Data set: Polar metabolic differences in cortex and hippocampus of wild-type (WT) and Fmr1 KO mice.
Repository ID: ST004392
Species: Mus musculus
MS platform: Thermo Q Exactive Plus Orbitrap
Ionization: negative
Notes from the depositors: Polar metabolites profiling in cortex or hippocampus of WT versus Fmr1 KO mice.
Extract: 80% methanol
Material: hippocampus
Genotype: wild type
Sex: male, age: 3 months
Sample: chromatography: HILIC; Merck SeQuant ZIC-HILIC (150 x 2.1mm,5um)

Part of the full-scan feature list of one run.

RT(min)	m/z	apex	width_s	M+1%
15.48	81.044	9.2e4	12	-
15.48	146.035	9.0e4	9	-
15.48	177.077	8.9e4	9	-
15.48	119.024	8.7e4	12	-
15.48	125.034	8.6e4	16	-
15.48	144.056	8.2e4	15	-
15.48	164.046	7.7e4	12	-
15.48	133.040	7.6e4	10	-
15.48	202.073	7.4e4	13	-
15.48	146.071	7.4e4	12	-
15.48	216.089	7.3e4	15	-
15.48	198.078	7.3e4	12	-
15.48	172.062	7.1e4	16	-
15.48	173.046	7.0e4	12	-
15.48	166.061	6.9e4	7	-
15.48	93.008	6.3e4	15	-
15.48	150.030	6.3e4	12	-
15.48	201.077	6.2e4	16	-
15.48	116.024	6.1e4	12	-
15.48	174.066	6.0e4	7	-
15.48	99.019	5.9e4	13	-
15.48	138.066	5.8e4	12	-
15.48	139.050	5.6e4	12	-
15.48	123.019	5.4e4	12	-
15.48	228.089	5.4e4	3	-
15.48	135.055	5.3e4	13	-
15.48	108.055	5.2e4	13	-
15.48	158.046	5.2e4	9	-
15.48	178.061	5.0e4	13	-
15.48	156.056	4.9e4	10	-
15.48	191.057	4.8e4	15	-
15.48	138.030	4.8e4	10	-
15.48	188.057	4.6e4	10	-
15.48	193.072	4.5e4	4	-
15.48	120.019	4.4e4	10	-
15.48	183.067	4.4e4	7	-
15.48	134.071	4.0e4	12	-
15.48	210.078	4.0e4	15	-
15.48	140.045	4.0e4	12	-
15.48	96.055	3.7e4	13	-
15.48	151.050	3.6e4	18	-
15.48	174.078	3.5e4	6	-
15.48	111.055	3.5e4	15	-
15.48	225.089	3.5e4	4	-
15.48	112.039	3.5e4	60	-
15.48	161.082	3.3e4	10	-
15.48	200.057	3.2e4	10	-
15.48	119.060	3.2e4	13	-
15.48	164.082	3.2e4	6	-
15.48	162.077	3.2e4	6	-
15.48	232.084	3.1e4	3	-
15.51	131.035	2.0e5	7	-
15.51	214.073	4.4e4	10	-
15.51	184.062	3.9e4	10	-
15.51	205.073	3.8e4	9	-
15.51	158.071	3.1e4	10	-
15.53	78.958	2.2e5	13	-
15.53	158.035	3.6e4	9	-
15.63	117.927	2.5e5	51	-
15.68	94.992	2.5e5	10	-
15.68	220.146	4.1e4	7	-
15.70	78.958	2.1e5	9	-
15.70	125.899	3.7e4	19	-
15.77	94.992	2.7e5	7	-
15.77	96.968	2.2e5	29	-
15.80	162.959	1.2e5	38	-
15.85	117.927	2.3e5	6	-
15.90	78.958	1.9e5	23	-
15.95	132.056	3.3e5	6	8
15.95	83.024	2.7e5	6	-
15.95	131.035	1.7e5	6	-
15.95	92.024	1.6e5	7	-
15.95	82.040	8.4e4	16	-
15.95	137.035	8.2e4	10	-
15.95	172.062	6.3e4	7	-
15.95	173.046	6.3e4	10	-
15.95	146.035	6.2e4	7	-
15.95	138.066	5.1e4	18	-
15.95	116.024	4.9e4	13	-
15.95	190.073	4.5e4	15	-
15.95	216.089	4.5e4	7	-
15.95	123.019	4.0e4	13	-
15.95	214.073	3.7e4	6	-
15.95	114.018	3.6e4	37	-
15.95	210.078	3.6e4	6	-
15.95	140.045	3.5e4	10	-
15.95	127.050	3.3e4	42	-
15.95	134.071	3.3e4	15	-
15.95	96.055	3.1e4	10	-
15.95	225.089	3.1e4	10	-
15.97	145.051	2.7e5	7	-
15.97	122.035	2.2e5	12	-
15.97	157.051	1.3e5	12	-
15.97	175.062	1.2e5	12	-
15.97	91.021	1.2e5	26	-
15.97	107.024	9.7e4	12	-
15.97	160.051	8.9e4	6	-
15.97	187.062	7.5e4	12	-
15.97	186.078	7.1e4	12	-
15.97	93.008	6.7e4	12	-
